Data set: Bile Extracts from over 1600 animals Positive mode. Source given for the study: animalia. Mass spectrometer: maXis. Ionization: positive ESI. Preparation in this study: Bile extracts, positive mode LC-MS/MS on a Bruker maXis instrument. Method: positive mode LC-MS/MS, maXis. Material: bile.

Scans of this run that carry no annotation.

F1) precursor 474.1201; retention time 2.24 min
191.071 | 71
205.998 | 130
238.027 | 999
239.027 | 157
240.040 | 115
255.033 | 41
280.073 | 49
298.080 | 349
299.081 | 81

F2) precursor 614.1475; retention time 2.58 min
115.080 | 58
145.060 | 55
186.091 | 50
226.020 | 103
254.191 | 47
286.041 | 51
291.190 | 45
300.986 | 90
301.070 | 999
302.071 | 246
303.065 | 51
336.059 | 224
337.097 | 196
360.935 | 46

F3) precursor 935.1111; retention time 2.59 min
314.043 | 48
314.080 | 223
315.079 | 50
622.029 | 999
623.028 | 132

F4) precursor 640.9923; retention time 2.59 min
249.180 | 51
260.115 | 49
282.057 | 130
283.984 | 63
302.047 | 50
313.960 | 61
314.079 | 999
315.087 | 90
328.056 | 61
329.145 | 59
331.074 | 51
392.400 | 60
601.925 | 60
602.022 | 349
602.995 | 74

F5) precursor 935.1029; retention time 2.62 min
282.063 | 47
301.067 | 44
314.078 | 314
622.027 | 999
623.029 | 236
624.037 | 51

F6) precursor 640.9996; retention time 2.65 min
190.993 | 51
259.064 | 47
282.021 | 69
282.053 | 295
283.059 | 67
286.056 | 53
301.053 | 78
314.009 | 54
314.081 | 999
315.008 | 64
315.093 | 91
317.027 | 63
317.070 | 59
346.040 | 49
455.988 | 112
466.135 | 51
504.551 | 47
518.001 | 51
540.010 | 52
601.971 | 81
602.021 | 176

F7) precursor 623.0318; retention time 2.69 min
125.991 | 49
269.939 | 57
287.945 | 42
289.942 | 76
290.926 | 53
311.946 | 47
331.950 | 116
351.960 | 83
353.955 | 41
393.971 | 208
395.963 | 49
413.978 | 137
415.975 | 125
455.990 | 180
457.984 | 62
475.993 | 213
477.988 | 371
478.986 | 59
540.007 | 999
541.013 | 121
558.019 | 322
623.032 | 770

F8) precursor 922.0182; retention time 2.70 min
195.151 | 22
226.036 | 31
301.015 | 83
301.072 | 523
302.031 | 29
302.070 | 64
303.065 | 36
305.118 | 31
424.159 | 26
451.040 | 21
496.270 | 22
558.078 | 25
622.015 | 21
677.977 | 34
789.970 | 27
922.017 | 999

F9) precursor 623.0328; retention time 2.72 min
204.971 | 42
269.936 | 40
287.949 | 60
289.943 | 84
290.925 | 48
291.940 | 50
331.952 | 136
333.946 | 58
349.962 | 41
351.959 | 91
353.957 | 72
373.967 | 52
393.970 | 245
395.968 | 60
413.977 | 126
415.970 | 163
455.988 | 249
457.983 | 92
475.991 | 252
477.989 | 462
478.988 | 70
540.004 | 999
541.006 | 134
558.018 | 335
559.022 | 62
623.031 | 951

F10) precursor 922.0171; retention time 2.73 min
249.057 | 22
301.073 | 233
302.057 | 30
622.003 | 21
677.970 | 34
696.545 | 23
789.985 | 40
922.013 | 999

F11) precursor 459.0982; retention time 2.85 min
130.048 | 80
221.937 | 95
221.979 | 999
222.978 | 87
223.038 | 49
223.971 | 86
229.027 | 77
237.973 | 45
254.003 | 665
255.006 | 57
256.001 | 82
261.058 | 125
262.008 | 45
270.001 | 105
298.095 | 40

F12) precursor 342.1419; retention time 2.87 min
98.038 | 52
105.031 | 999
106.031 | 281
123.039 | 54
156.946 | 44
174.060 | 44
174.090 | 144
175.082 | 50
180.061 | 43
184.120 | 65
202.101 | 130
203.046 | 60
220.104 | 61
228.092 | 52
233.029 | 72
236.064 | 48
251.047 | 84
252.040 | 45
253.120 | 48
265.998 | 42
286.057 | 55
327.034 | 90
327.075 | 619
336.031 | 46
